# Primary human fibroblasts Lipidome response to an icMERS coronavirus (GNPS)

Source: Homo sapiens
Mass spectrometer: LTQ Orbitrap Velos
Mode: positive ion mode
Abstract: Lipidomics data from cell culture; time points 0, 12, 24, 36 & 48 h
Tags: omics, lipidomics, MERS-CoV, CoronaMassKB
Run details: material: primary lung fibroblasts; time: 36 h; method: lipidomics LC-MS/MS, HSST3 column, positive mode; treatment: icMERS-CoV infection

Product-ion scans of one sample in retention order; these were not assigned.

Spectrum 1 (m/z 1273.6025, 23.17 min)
525.2193 [14] / 581.2929 [40] / 637.3837 [100]

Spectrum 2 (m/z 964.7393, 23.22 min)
101.0969 [8] / 110.0580 [7] / 113.9471 [8] / 115.1115 [54] / 116.1150 [16] / 117.0910 [45] / 118.0939 [17] / 161.9663 [7] / 173.1533 [100] / 174.1561 [44] / 175.1330 [9] / 214.7542 [8] / 330.0671 [7] / 357.2523 [9] / 398.7701 [7] / 596.9516 [7] / 637.2964 [7] / 661.6794 [8]

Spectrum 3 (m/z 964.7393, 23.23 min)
231.1208 [20] / 232.1508 [9] / 233.1434 [7] / 289.2460 [9] / 290.1999 [6] / 291.1982 [7] / 292.1732 [4] / 347.1888 [7] / 348.2904 [6] / 349.2747 [6] / 350.3008 [4] / 406.4045 [6] / 407.3890 [4] / 659.5930 [4] / 945.5118 [5] / 946.7968 [97] / 947.8176 [100] / 964.7357 [6]

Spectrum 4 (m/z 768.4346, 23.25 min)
184.1213 [15] / 367.2820 [13] / 627.7559 [83] / 636.4630 [20] / 650.5997 [22] / 659.3518 [19] / 660.4364 [21] / 690.4946 [15] / 695.0254 [16] / 708.5941 [15] / 709.6998 [21] / 710.7396 [19] / 733.5784 [58] / 736.6724 [12] / 749.7238 [18] / 750.7618 [75] / 751.7308 [100] / 760.8363 [12]

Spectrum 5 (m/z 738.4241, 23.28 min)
283.2832 [46] / 284.3035 [37] / 307.3740 [12] / 636.8676 [7] / 637.4822 [100] / 639.1755 [9] / 659.4673 [11] / 664.2120 [7] / 680.6655 [9] / 681.3765 [9] / 682.3453 [12] / 693.6110 [9] / 702.5005 [9] / 706.6099 [13] / 720.4875 [66] / 721.5626 [63] / 726.8557 [8] / 729.9934 [17]

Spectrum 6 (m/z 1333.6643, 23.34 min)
612.8047 [14] / 697.5173 [100] / 752.0239 [12] / 814.1122 [27] / 858.0345 [15] / 928.0032 [62] / 1004.7163 [31] / 1015.5927 [95] / 1034.0477 [46] / 1049.8335 [36] / 1119.9020 [43] / 1259.9213 [61] / 1273.8077 [27] / 1276.5975 [76] / 1283.4100 [45] / 1293.8279 [41] / 1312.0432 [40] / 1325.2360 [13]

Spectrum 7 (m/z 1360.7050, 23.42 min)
709.5803 [33] / 722.5391 [22] / 858.7230 [16] / 934.8459 [14] / 1042.7162 [100] / 1117.0140 [25] / 1139.5630 [21] / 1159.2013 [14] / 1176.0658 [16] / 1205.6456 [13] / 1233.8157 [24] / 1271.0117 [39] / 1283.0043 [21] / 1284.1799 [29] / 1300.0056 [15] / 1300.9922 [14] / 1326.2230 [25] / 1337.3552 [16]

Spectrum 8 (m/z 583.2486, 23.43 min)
147.1167 [12] / 148.1201 [8] / 239.0465 [10] / 240.0499 [7] / 296.1127 [4] / 337.0236 [45] / 338.0270 [35] / 339.0284 [11] / 393.0861 [45] / 394.0894 [56] / 395.0914 [18] / 469.1166 [10] / 470.1205 [27] / 471.1226 [10] / 525.1791 [16] / 526.1833 [100] / 527.1858 [44] / 583.2485 [54]

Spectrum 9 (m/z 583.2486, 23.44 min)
470.4737 [6] / 525.7781 [37] / 526.4352 [100] / 527.1514 [43]

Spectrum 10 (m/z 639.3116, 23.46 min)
338.0270 [3] / 393.0862 [5] / 394.0897 [7] / 395.0916 [6] / 526.1838 [14] / 527.1862 [29] / 582.2459 [22] / 583.2488 [100] / 639.3116 [17]

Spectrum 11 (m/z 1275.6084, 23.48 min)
469.9088 [4] / 525.2632 [10] / 526.2809 [21] / 527.3400 [5] / 581.3060 [31] / 582.2802 [36] / 583.3378 [22] / 637.3195 [64] / 638.3540 [100] / 639.3785 [63] / 640.4272 [4]

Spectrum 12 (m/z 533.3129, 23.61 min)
377.4200 [16] / 378.4161 [11] / 379.3980 [10] / 419.3707 [22] / 420.3526 [100] / 421.3704 [34] / 460.4655 [8] / 473.3702 [8] / 474.4644 [7] / 475.4029 [18] / 477.4219 [7] / 497.5395 [9] / 514.5370 [19] / 515.4853 [72] / 516.4968 [15] / 517.4844 [10] / 518.5428 [7] / 524.8382 [25]

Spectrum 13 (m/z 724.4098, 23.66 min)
495.6510 [8] / 552.5247 [10] / 625.7292 [23] / 626.7909 [12] / 637.5551 [16] / 643.6702 [8] / 661.4818 [18] / 663.6154 [8] / 664.5375 [18] / 666.6598 [10] / 675.6580 [10] / 688.5802 [9] / 689.5939 [10] / 690.6786 [13] / 698.3496 [10] / 705.7443 [31] / 706.5894 [100] / 707.6364 [59]

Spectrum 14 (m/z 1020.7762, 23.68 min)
231.0607 [20] / 233.1012 [6] / 289.2371 [10] / 291.2508 [9] / 309.3534 [9] / 310.2292 [5] / 347.2956 [10] / 349.2501 [6] / 405.2985 [6] / 407.3057 [6] / 425.3607 [4] / 463.3391 [6] / 465.3817 [6] / 483.4050 [4] / 541.4601 [4] / 599.5291 [4] / 1002.8369 [17] / 1003.8331 [100]

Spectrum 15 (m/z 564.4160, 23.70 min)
480.4382 [100] / 481.3257 [4] / 508.4499 [45] / 546.4950 [5]

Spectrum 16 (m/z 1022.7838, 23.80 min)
231.1923 [14] / 232.1448 [8] / 233.1563 [6] / 289.0837 [8] / 290.2226 [4] / 291.3147 [3] / 347.2966 [10] / 348.3951 [6] / 349.3459 [6] / 405.4304 [4] / 406.3509 [5] / 407.4072 [5] / 408.4441 [6] / 463.4980 [3] / 775.8132 [3] / 1004.9998 [24] / 1005.8961 [100]

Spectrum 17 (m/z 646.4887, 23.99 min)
422.4204 [5] / 475.4562 [10] / 492.4519 [7] / 517.5330 [4] / 518.5082 [8] / 533.6875 [4] / 534.4737 [100] / 541.5464 [10] / 574.5553 [4] / 599.6006 [23] / 628.4916 [4] / 631.5616 [23]

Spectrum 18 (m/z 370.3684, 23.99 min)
95.0855 [4] / 97.1011 [4] / 99.0803 [6] / 106.0861 [17] / 109.1007 [3] / 123.1170 [3] / 127.1115 [10] / 149.0599 [4] / 155.1427 [38] / 183.1741 [34] / 211.2056 [12] / 282.3148 [3] / 309.2784 [4] / 310.3099 [19] / 324.3252 [31] / 328.0814 [9] / 352.3561 [53] / 370.3713 [100]

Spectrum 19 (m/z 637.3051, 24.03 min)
337.0234 [7] / 393.0861 [16] / 469.1168 [4] / 525.1799 [39] / 581.2415 [100] / 637.3040 [14]

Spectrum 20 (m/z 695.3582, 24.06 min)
184.0151 [17] / 311.3405 [19] / 463.4293 [7] / 591.6443 [6] / 594.6304 [6] / 635.4211 [39] / 636.4514 [13] / 637.6465 [7] / 638.6357 [6] / 639.4725 [19] / 649.6917 [7] / 660.6013 [8] / 662.3911 [8] / 676.5347 [14] / 677.6042 [46] / 678.5649 [28] / 683.7728 [8] / 687.0635 [100]

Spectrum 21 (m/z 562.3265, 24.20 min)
104.1069 [100] / 109.1011 [3] / 124.0755 [6] / 149.0594 [16] / 162.9466 [4] / 180.9570 [6] / 210.1848 [24] / 211.1881 [5] / 227.2115 [5] / 255.2064 [5] / 447.2168 [5]

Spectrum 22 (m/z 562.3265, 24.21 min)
341.2648 [5] / 352.3686 [26] / 353.3649 [9] / 503.3569 [100] / 504.5024 [5] / 506.3910 [16] / 543.6359 [6] / 544.5705 [21] / 545.6341 [10] / 553.7737 [4]

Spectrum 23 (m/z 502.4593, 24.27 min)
140.1213 [6] / 251.2803 [3] / 363.4198 [46] / 389.4180 [10] / 390.4019 [100] / 485.4397 [4]

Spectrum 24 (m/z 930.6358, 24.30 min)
309.2650 [100] / 335.2817 [4] / 353.3114 [12] / 441.3465 [5] / 913.6733 [15]

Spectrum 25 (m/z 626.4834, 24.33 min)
283.2228 [25] / 514.4236 [12] / 608.5142 [7] / 609.5059 [100]

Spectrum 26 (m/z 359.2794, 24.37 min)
135.0661 [8] / 149.1941 [7] / 158.1350 [16] / 159.1833 [8] / 163.1211 [9] / 217.2302 [8] / 219.1365 [10] / 233.2298 [26] / 247.1556 [13] / 285.2906 [12] / 301.2911 [13] / 303.2402 [21] / 313.3565 [9] / 323.2914 [8] / 331.2083 [9] / 341.3165 [100] / 342.3413 [20] / 357.3930 [8]

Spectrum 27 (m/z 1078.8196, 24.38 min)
97.1013 [4] / 99.0804 [5] / 101.0961 [9] / 115.0753 [14] / 115.1116 [44] / 117.0908 [62] / 157.1224 [5] / 159.1373 [3] / 173.1532 [100] / 175.1320 [7]

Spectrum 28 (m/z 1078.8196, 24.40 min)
231.1730 [15] / 233.2389 [6] / 289.1149 [19] / 291.2280 [10] / 347.2054 [13] / 349.2994 [6] / 405.4252 [7] / 407.2902 [6] / 463.3086 [5] / 465.3028 [6] / 483.5123 [3] / 523.4729 [3] / 541.5197 [3] / 581.6454 [3] / 599.6523 [5] / 831.8910 [5] / 1061.7526 [100] / 1062.8368 [3]

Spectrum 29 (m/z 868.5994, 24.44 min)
227.1847 [100] / 309.2980 [12] / 431.2884 [4] / 487.4182 [7] / 531.4926 [3] / 683.8250 [4] / 781.7076 [3] / 850.8765 [10] / 851.7021 [73]

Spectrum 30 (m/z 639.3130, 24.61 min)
337.0230 [5] / 338.0268 [5] / 339.0283 [4] / 369.1819 [3] / 393.0856 [6] / 394.0889 [11] / 395.0913 [9] / 471.1225 [3] / 526.1824 [16] / 527.1852 [36] / 582.2446 [22] / 583.2480 [100] / 639.3098 [14]

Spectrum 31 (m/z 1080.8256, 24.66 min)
231.1183 [15] / 232.1357 [6] / 233.2121 [5] / 289.1118 [9] / 290.2190 [7] / 291.2729 [9] / 347.1183 [8] / 348.2238 [8] / 349.3218 [10] / 350.3143 [5] / 405.2258 [5] / 407.4141 [4] / 408.4402 [6] / 426.4678 [5] / 484.3835 [4] / 1062.0933 [6] / 1063.1228 [38] / 1063.9608 [100]

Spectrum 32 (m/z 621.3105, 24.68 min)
433.1533 [1] / 565.2474 [11] / 566.2514 [1] / 621.3099 [100]

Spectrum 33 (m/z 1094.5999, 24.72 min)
341.3110 [10] / 493.3630 [41] / 625.4858 [40] / 777.6163 [100] / 909.6180 [58] / 1050.5978 [4] / 1076.4878 [6]

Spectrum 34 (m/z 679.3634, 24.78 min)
133.0855 [3] / 184.0730 [100] / 185.0767 [13] / 309.2783 [16] / 423.1982 [3] / 505.3488 [3]

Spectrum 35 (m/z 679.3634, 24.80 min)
184.0213 [100] / 185.0130 [13] / 309.3015 [44] / 423.2956 [13] / 491.4057 [8] / 505.4859 [14] / 566.5266 [8] / 567.5419 [6] / 605.5073 [6] / 619.5746 [13] / 620.5754 [7] / 621.4481 [26] / 622.4784 [6] / 623.6019 [10] / 647.6083 [7] / 660.6548 [35] / 661.5654 [87] / 662.6533 [45]

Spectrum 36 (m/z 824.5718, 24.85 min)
171.1031 [20] / 199.0965 [4] / 227.1937 [100] / 227.9709 [4] / 309.2831 [6] / 431.3175 [4] / 487.3498 [5] / 806.7028 [11] / 807.6635 [67]

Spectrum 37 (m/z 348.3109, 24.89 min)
133.1262 [7] / 151.0665 [46] / 152.0324 [11] / 194.2038 [9] / 222.1299 [9] / 264.2691 [6] / 271.1220 [7] / 285.3374 [9] / 286.3239 [11] / 289.2867 [7] / 290.3304 [7] / 292.2887 [11] / 302.1739 [9] / 313.2275 [14] / 316.1710 [6] / 320.2115 [8] / 330.3439 [100] / 331.2781 [80]

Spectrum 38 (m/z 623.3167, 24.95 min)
565.4435 [12] / 566.3579 [82] / 567.3383 [100]

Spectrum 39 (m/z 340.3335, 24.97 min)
228.1645 [3] / 266.3280 [9] / 267.3129 [100] / 267.9407 [6] / 284.3022 [7] / 294.3439 [8] / 295.3362 [5] / 298.3359 [39] / 304.2934 [10] / 305.3644 [5] / 312.3556 [83] / 322.3275 [95] / 323.2943 [15]

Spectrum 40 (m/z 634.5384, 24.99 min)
184.1268 [4] / 304.1835 [5] / 353.2238 [5] / 493.5445 [7] / 522.5948 [7] / 558.3263 [4] / 560.6255 [5] / 573.4507 [6] / 574.5871 [11] / 576.6567 [11] / 579.2364 [4] / 598.6033 [4] / 599.4953 [8] / 602.6750 [5] / 616.5652 [59] / 617.5332 [100] / 625.8086 [8] / 634.5306 [52]

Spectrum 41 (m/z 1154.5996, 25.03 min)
499.8451 [32] / 535.3343 [25] / 727.6469 [34] / 737.6168 [46] / 828.1493 [25] / 844.5991 [31] / 871.0648 [30] / 924.9077 [33] / 939.7617 [28] / 973.2178 [34] / 1012.8326 [40] / 1016.2382 [38] / 1022.6697 [32] / 1042.9402 [37] / 1091.4071 [25] / 1108.0477 [32] / 1137.1960 [84] / 1137.8611 [100]

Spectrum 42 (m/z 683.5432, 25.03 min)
181.0257 [3] / 283.1083 [4] / 313.1187 [11] / 353.1513 [4] / 369.1819 [68] / 427.1892 [4] / 543.1890 [10] / 571.2203 [25] / 599.2516 [20] / 627.2826 [100] / 638.3083 [5] / 655.3136 [10]

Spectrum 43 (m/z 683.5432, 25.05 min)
341.1444 [5] / 355.1691 [8] / 369.2341 [9] / 429.1629 [46] / 571.4097 [7] / 607.6319 [3] / 625.6296 [4] / 627.3895 [100] / 628.3779 [22] / 638.4859 [5] / 647.5793 [9] / 655.5062 [4] / 665.5649 [11] / 666.4683 [6]

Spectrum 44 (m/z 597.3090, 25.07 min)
311.2554 [9] / 339.3948 [9] / 340.2030 [15] / 341.2208 [26] / 467.3874 [8] / 479.4404 [10] / 495.5140 [9] / 521.5085 [14] / 523.4354 [13] / 537.5837 [47] / 539.4636 [28] / 540.5736 [17] / 541.2672 [55] / 561.4819 [9] / 565.5237 [19] / 578.5245 [31] / 579.4810 [100] / 580.3780 [32]

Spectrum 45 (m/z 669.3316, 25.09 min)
147.1168 [3] / 181.0258 [48] / 227.0466 [4] / 245.0934 [12] / 283.1090 [8] / 301.1561 [21] / 313.1198 [23] / 369.1823 [100] / 501.1434 [10] / 557.2061 [39] / 613.2687 [47] / 669.3299 [7]

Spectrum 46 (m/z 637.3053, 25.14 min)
337.0232 [6] / 393.0858 [15] / 469.1167 [4] / 525.1794 [37] / 581.2413 [100] / 637.3039 [15]

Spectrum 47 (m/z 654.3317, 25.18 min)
309.2834 [5] / 310.3817 [6] / 389.4602 [3] / 501.4896 [7] / 515.6252 [4] / 542.5449 [30] / 582.6376 [6] / 596.6376 [4] / 597.7599 [6] / 598.4852 [3] / 635.7479 [7] / 636.6058 [39] / 637.4651 [100] / 639.7232 [3]

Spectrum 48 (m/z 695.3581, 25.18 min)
101.0596 [15] / 115.0766 [7] / 123.0417 [7] / 123.1166 [36] / 127.1183 [7] / 184.0730 [100] / 202.1075 [8] / 283.2615 [8] / 309.2782 [14] / 311.2878 [8] / 324.2174 [30] / 325.2197 [27] / 371.2177 [13] / 372.2201 [24] / 457.1924 [35] / 505.3536 [8] / 621.3959 [25] / 677.4109 [9]

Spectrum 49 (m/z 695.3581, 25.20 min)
324.2323 [13] / 371.2868 [9] / 372.3226 [13] / 438.2477 [8] / 439.3974 [15] / 619.6141 [12] / 621.4706 [21] / 634.6517 [17] / 635.6558 [30] / 636.7291 [20] / 637.6398 [17] / 638.5557 [11] / 639.5128 [14] / 651.5411 [8] / 659.5702 [16] / 676.6260 [27] / 677.5566 [100] / 678.5604 [25]

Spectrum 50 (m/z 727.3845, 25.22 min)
146.9812 [6] / 184.0728 [33] / 369.1821 [30] / 543.3992 [8] / 543.4947 [5] / 544.4019 [6] / 557.2055 [10] / 606.5561 [3] / 607.5612 [3] / 613.2678 [84] / 668.4816 [4] / 669.3304 [100]

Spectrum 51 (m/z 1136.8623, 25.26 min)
289.3367 [8] / 291.2830 [5] / 347.3118 [9] / 349.3787 [10] / 405.2769 [4] / 407.4159 [6] / 425.5170 [3] / 463.2501 [4] / 465.3791 [6] / 521.4272 [4] / 1118.5747 [4] / 1119.4830 [29] / 1120.0886 [100]

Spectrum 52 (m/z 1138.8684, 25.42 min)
290.2667 [3] / 311.3847 [5] / 347.3240 [7] / 406.3510 [3] / 1120.6288 [9] / 1121.9377 [100] / 1123.1614 [3]

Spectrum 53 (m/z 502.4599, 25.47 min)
140.1432 [23] / 251.1977 [2] / 277.2128 [1] / 363.3227 [13] / 389.3381 [5] / 390.3333 [15] / 502.4579 [100]

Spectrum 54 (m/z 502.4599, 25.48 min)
140.1301 [4] / 363.3911 [39] / 389.4155 [7] / 390.4124 [100] / 391.3386 [7] / 484.4679 [13] / 485.4189 [23]

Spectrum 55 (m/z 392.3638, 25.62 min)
148.9857 [13] / 150.1177 [5] / 167.1151 [4] / 251.1978 [4] / 252.1601 [4] / 262.0580 [5] / 279.3297 [9] / 280.1726 [20] / 304.3811 [3] / 308.2733 [7] / 332.2589 [4] / 333.3267 [5] / 334.2605 [7] / 336.3188 [6] / 337.2087 [6] / 357.3212 [4] / 374.3396 [100] / 375.3528 [17]

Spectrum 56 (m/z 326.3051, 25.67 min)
95.0855 [38] / 97.1012 [27] / 109.1011 [41] / 111.1168 [11] / 123.1168 [22] / 137.1323 [10] / 151.1475 [4] / 179.1791 [3] / 249.2573 [13] / 267.2679 [94] / 284.2939 [4] / 296.2934 [4] / 298.3102 [59] / 308.2943 [11] / 326.3080 [100]

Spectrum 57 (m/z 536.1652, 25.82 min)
149.0447 [51] / 167.0553 [16] / 221.0839 [11] / 223.0633 [11] / 225.0428 [3] / 239.0943 [7] / 281.0509 [58] / 299.0615 [100] / 326.9654 [4] / 341.0173 [8] / 344.9759 [19] / 359.0281 [15] / 415.0360 [46] / 503.1068 [3]

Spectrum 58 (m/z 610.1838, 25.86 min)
149.0446 [47] / 167.0552 [16] / 221.0839 [52] / 225.0423 [8] / 239.0944 [36] / 266.9985 [12] / 268.9787 [4] / 281.0508 [31] / 283.2626 [5] / 285.0092 [100] / 299.0613 [49] / 326.9656 [4] / 344.9757 [17] / 355.0693 [85] / 359.0284 [4] / 400.9841 [27] / 415.0362 [7] / 418.9949 [19]

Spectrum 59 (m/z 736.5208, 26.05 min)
171.0780 [41] / 227.1882 [100] / 487.4702 [4] / 551.6819 [4] / 654.4669 [29] / 718.4667 [16] / 719.5687 [88] / 720.6033 [4]

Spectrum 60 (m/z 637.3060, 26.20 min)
337.0234 [6] / 393.0859 [15] / 469.1168 [4] / 525.1796 [36] / 581.2415 [100] / 637.3033 [14]
